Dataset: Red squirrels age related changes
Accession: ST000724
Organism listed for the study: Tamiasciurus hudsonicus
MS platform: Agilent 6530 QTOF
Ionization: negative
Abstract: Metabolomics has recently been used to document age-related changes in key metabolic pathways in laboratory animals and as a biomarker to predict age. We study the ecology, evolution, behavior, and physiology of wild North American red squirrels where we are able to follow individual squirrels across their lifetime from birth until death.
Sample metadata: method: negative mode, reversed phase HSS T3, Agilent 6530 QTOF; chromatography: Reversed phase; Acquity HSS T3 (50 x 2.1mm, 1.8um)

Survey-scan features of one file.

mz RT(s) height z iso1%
255.822 189 2.4e3 - -
225.087 189 1.8e3 - -
150.056 189 1.6e3 - -
356.099 198 2.5e3 - -
119.036 199 7.9e3 - -
982.991 199 2.4e3 - -
215.032 199 1.5e3 - -
471.294 200 3.1e3 1 30
174.956 203 5.1e3 - -
218.103 203 4.4e3 1 14
161.046 204 1.5e3 - -
162.839 205 8.2e3 - -
279.989 205 6.7e3 - -
269.961 205 3.2e3 - -
446.994 205 2.6e3 1 31
271.957 205 1.4e3 - -
176.038 206 1.6e3 - -
352.047 208 3.0e3 - -
185.043 209 8.3e3 - -
241.920 209 1.7e3 - -
868.370 209 1.0e4 1 45
175.013 209 4.7e3 - -
218.996 209 4.0e3 1 9
890.350 210 2.2e3 1 43
124.040 211 1.7e3 - -
177.012 211 1.6e3 - -
242.933 212 1.8e3 - -
370.077 212 2.2e3 - -
257.100 215 4.4e3 - -
71.051 216 3.1e3 - -
235.118 217 1.5e3 - -
343.127 217 5.4e3 1 22
253.118 217 2.2e3 1 21
438.072 218 1.7e3 - -
207.073 218 1.6e3 - -
229.156 218 1.0e4 1 18
438.076 218 1.8e3 - -
265.131 219 2.6e3 - -
499.132 219 1.5e3 - -
274.064 219 1.5e3 - -
116.051 220 1.6e3 - -
839.310 220 1.5e3 1 48
145.051 220 5.7e3 - -
655.224 220 2.4e3 - -
433.145 221 5.8e3 1 28
657.221 221 3.4e3 1 39
301.065 221 2.9e3 1 21
651.203 221 2.5e3 1 35
221.093 221 2.3e3 - -
207.080 221 2.2e3 - -
491.116 221 2.1e3 1 36
487.113 221 2.1e3 1 32
667.177 221 1.6e3 - -
870.259 221 1.5e3 1 57
204.211 221 1.4e3 - -
263.036 221 9.8e3 1 14
299.070 221 4.4e3 - -
243.051 221 3.6e3 1 18
841.305 221 2.9e3 1 52
249.087 221 2.3e3 - -
251.082 221 1.5e3 - -
526.234 222 4.3e3 1 33
497.137 222 2.3e3 1 27
253.062 222 3.8e3 - -
489.109 222 2.7e3 - -
339.059 223 2.4e3 - -
333.040 223 2.2e3 - -
562.210 223 1.8e3 - -
288.061 223 1.4e3 - -
217.030 224 1.6e3 - -
215.033 226 3.0e3 - -
164.930 227 1.5e3 - -
178.977 227 2.4e3 - -
249.038 234 1.7e3 - -
400.163 236 1.5e3 - -
465.206 236 1.5e3 - -
433.197 237 4.4e3 1 21
281.099 237 3.6e3 - -
473.194 237 3.2e3 - -
264.110 237 4.6e3 1 13
422.114 237 3.8e3 1 18
203.002 239 8.5e3 1 10
180.973 242 1.7e3 - -
370.078 244 3.1e3 1 22
157.050 244 1.5e3 - -
779.417 246 6.7e3 1 42
716.322 248 2.3e3 1 39
195.052 249 6.0e3 1 12
186.056 251 2.9e3 - -
212.002 252 6.5e3 1 14
245.128 252 2.5e3 - -
215.032 252 1.9e3 - -
625.307 256 4.5e3 1 30
958.534 256 2.0e3 1 54
728.356 257 1.4e3 - -
248.056 257 1.4e3 - -
503.263 258 4.9e3 1 39
164.930 258 1.6e3 - -
276.000 260 3.0e3 1 16
367.037 261 2.9e3 1 22
331.061 262 2.1e3 - -
254.081 263 1.5e3 - -
158.082 263 2.3e3 - -
187.054 265 2.1e3 - -
259.129 265 2.9e3 - -
164.835 265 2.7e3 - -
259.012 266 2.7e3 - -
256.929 267 1.9e3 - -
85.066 267 1.4e3 - -
187.014 267 7.6e3 - -
289.899 267 1.7e3 - -
343.070 267 1.6e3 - -
265.030 268 2.0e3 1 14
349.088 268 1.7e3 - -
291.894 268 1.5e3 - -
254.928 268 3.2e3 - -
145.042 268 2.3e3 - -
189.011 268 2.3e3 - -
145.044 269 2.2e3 - -
622.776 269 4.9e3 2 69
291.084 269 2.0e3 - -
198.046 269 1.5e3 - -
633.765 270 1.4e3 2 83
469.205 271 2.8e3 1 27
229.155 274 1.6e3 - -
153.019 274 6.6e3 - -
205.839 274 1.9e3 - -
207.837 276 1.6e3 - -
259.130 283 1.0e4 1 14
281.112 283 1.6e3 - -
740.274 284 4.7e3 1 34
664.391 287 1.8e3 1 35
161.045 288 1.6e3 - -
187.014 289 5.7e3 1 11
254.929 289 2.0e3 - -
164.836 290 2.2e3 - -
560.745 290 1.7e3 2 60
524.769 290 9.0e3 2 53
542.758 290 5.4e3 2 60
265.029 291 1.5e3 - -
189.011 291 2.0e3 - -
343.070 291 1.7e3 - -
147.066 291 1.4e3 - -
330.095 292 4.0e3 - -
317.064 292 7.4e3 1 21
259.013 293 2.8e3 - -
349.088 293 1.6e3 - -
289.894 293 4.4e3 1 23
308.113 293 1.9e3 - -
259.816 294 1.5e3 - -
197.807 294 2.0e3 - -
339.050 294 1.6e3 - -
255.822 295 4.2e3 - -
338.893 295 2.1e3 - -
214.027 295 2.7e3 - -
366.060 295 2.6e3 1 32
236.008 295 1.8e3 - -
340.890 296 2.4e3 - -
195.811 296 1.8e3 - -
236.010 296 1.8e3 - -
246.038 296 3.5e3 1 15
257.819 297 3.9e3 - -
325.861 298 3.9e3 1 12
222.978 298 3.5e3 1 12
822.459 298 1.4e3 1 56
353.028 298 7.9e3 1 20
233.007 299 5.1e3 1 15
565.255 299 2.2e3 1 23
254.991 299 1.8e3 - -
162.839 300 7.4e3 - -
160.842 301 7.9e3 - -
755.416 302 4.3e3 1 43
581.273 302 2.2e3 1 39
713.395 303 4.1e3 1 46
287.022 303 1.5e3 - -
209.068 305 2.3e3 1 17
215.033 305 1.4e3 - -
203.002 308 7.4e3 1 15
293.114 310 3.1e3 - -
390.059 312 4.7e3 1 26
369.179 312 1.4e3 - -
102.957 314 1.4e3 - -
187.007 314 4.3e3 1 12
257.071 316 1.6e3 - -
230.012 317 7.8e3 1 14
207.837 319 1.8e3 - -
205.840 319 1.7e3 - -
399.080 319 1.5e3 1 20
470.189 320 1.4e3 - -
331.091 320 6.3e3 1 19
321.063 320 3.4e3 1 17
522.281 321 4.8e3 1 35
554.293 321 2.4e3 1 24
299.080 321 1.9e3 - -
145.061 321 1.8e3 - -
261.103 321 4.4e3 1 14
196.999 327 3.3e3 - -
266.994 327 2.6e3 - -
261.902 327 2.6e3 - -
273.011 327 2.0e3 - -
